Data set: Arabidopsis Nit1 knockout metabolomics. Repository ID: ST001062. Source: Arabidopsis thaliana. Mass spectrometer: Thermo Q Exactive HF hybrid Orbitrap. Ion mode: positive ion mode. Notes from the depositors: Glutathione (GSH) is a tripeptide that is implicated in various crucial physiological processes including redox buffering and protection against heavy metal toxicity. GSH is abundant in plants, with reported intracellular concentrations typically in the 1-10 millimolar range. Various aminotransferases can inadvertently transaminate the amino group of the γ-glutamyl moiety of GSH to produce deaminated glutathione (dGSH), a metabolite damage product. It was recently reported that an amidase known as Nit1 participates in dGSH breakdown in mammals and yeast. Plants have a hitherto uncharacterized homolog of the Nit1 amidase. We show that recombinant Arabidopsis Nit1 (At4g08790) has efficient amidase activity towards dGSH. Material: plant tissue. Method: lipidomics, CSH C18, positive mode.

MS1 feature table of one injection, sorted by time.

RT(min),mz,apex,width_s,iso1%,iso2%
10.10,1023.8949,1.2e6,6,-,-
10.10,279.1528,1.0e6,2,-,-
10.10,687.6096,8.2e5,3,36,-
10.10,279.1454,4.9e5,15,-,-
10.10,341.3210,4.5e5,3,-,-
10.11,203.1796,6.8e5,3,-,-
10.11,299.2737,5.6e5,3,28,-
10.12,1014.8291,4.4e6,4,74,-
10.12,1019.7843,1.6e6,9,65,30
10.12,425.4059,9.7e5,4,-,-
10.12,685.5818,7.0e5,4,-,-
10.13,1022.8916,1.5e6,5,-,-
10.13,747.6089,8.9e5,8,62,-
10.13,1024.8982,5.7e5,5,-,-
10.14,924.8026,5.2e5,6,-,-
10.15,1027.8465,8.8e5,6,60,28
10.17,682.6379,9.7e5,4,-,-
10.19,686.6460,3.9e6,4,43,10
10.19,681.6344,2.0e6,4,-,-
10.19,323.1971,6.1e5,17,12,-
10.19,691.6011,5.7e5,3,50,-
10.21,761.6915,8.4e5,4,-,-
10.23,425.8020,8.7e5,4,64,-
10.23,719.6919,8.5e5,4,57,8
10.23,397.3684,6.7e5,4,35,-
10.23,795.7368,5.1e5,3,81,32
10.24,999.8153,1.6e6,3,70,28
10.24,191.0706,1.2e6,14,20,-
10.24,749.6241,7.6e5,4,61,-
10.24,814.7453,5.1e5,4,-,-
10.27,994.8598,2.8e6,5,68,32
10.29,675.6092,5.8e5,5,51,-
10.29,713.5642,1.1e6,5,-,-
10.31,141.0006,4.5e6,221,-,-
10.31,131.1630,2.2e6,2,-,-
10.31,216.0948,1.1e6,165,-,-
10.32,545.5090,4.8e6,4,44,11
10.32,845.7160,1.6e6,4,65,25
10.32,173.1556,1.0e6,4,11,-
10.32,257.2267,6.3e5,5,-,-
10.32,173.1604,6.2e5,4,-,-
10.32,1005.8050,5.8e5,4,69,44
10.32,297.2581,5.7e5,3,-,-
10.32,299.2738,5.6e5,5,-,-
10.32,173.4064,5.4e5,4,-,-
10.32,285.2581,5.3e5,6,15,-
10.32,161.1327,4.4e5,4,-,-
10.33,1000.8504,3.3e6,4,77,31
10.33,710.6824,6.8e5,6,49,-
10.33,714.5673,5.2e5,5,-,-
10.34,404.7783,6.3e5,5,54,-
10.35,666.6194,5.9e5,3,-,-
10.35,369.3523,5.6e5,5,38,-
10.36,203.1796,9.2e5,5,-,-
10.36,808.5499,8.3e5,5,-,-
10.36,191.1795,7.5e5,4,13,-
10.38,150.0269,3.7e6,3,5,-
10.38,679.6193,5.3e5,3,-,-
10.38,129.1024,5.2e5,54,-,-
10.38,367.3364,5.0e5,3,-,-
10.38,727.5798,4.5e5,3,59,-
10.39,163.1331,1.9e6,59,-,-
10.40,853.7269,8.6e5,4,53,-
10.41,848.7717,1.7e6,4,73,20
10.41,750.7133,1.0e6,4,54,-
10.41,130.1614,4.7e5,24,-,-
10.41,477.4462,1.7e6,4,35,8
10.42,214.0742,7.2e5,39,-,-
10.43,874.7872,1.1e6,6,61,-
10.44,755.6688,7.0e5,4,63,-
10.44,879.7427,6.2e5,5,60,12
10.44,214.1021,1.4e6,27,-,-
10.47,905.7584,7.8e5,6,62,-
10.47,130.1615,4.7e5,3,-,-
10.47,413.2668,3.2e6,8,26,5
10.47,900.8031,1.6e6,5,59,25
10.47,920.8592,5.7e5,3,59,-
10.48,323.1971,5.3e5,10,-,-
10.49,706.6512,3.8e6,4,52,17
10.49,711.6066,3.5e6,5,54,13
10.49,689.6246,5.0e5,3,52,-
10.53,685.5907,3.5e6,4,60,15
10.53,694.6512,1.2e6,4,50,16
10.53,299.2737,4.5e5,4,16,-
10.54,130.1616,4.8e5,5,-,-
10.55,699.6064,8.2e5,4,-,-
10.59,341.3210,4.9e5,4,27,-
10.60,698.6825,1.3e6,4,49,18
10.60,880.7920,1.2e6,4,78,25
10.60,926.8185,6.9e5,4,83,25
10.60,703.6377,5.1e5,3,53,-
10.62,790.7450,1.5e6,4,65,25
10.62,317.1153,5.4e5,8,-,-
10.62,795.7006,7.4e5,4,51,-
10.64,816.7606,1.5e6,4,61,21
10.65,782.7609,3.2e6,4,54,13
10.65,787.7161,1.9e6,4,62,16
10.65,1027.8467,1.7e6,4,81,-
10.65,749.6241,1.1e6,4,53,19
10.65,821.7155,6.6e5,5,59,-
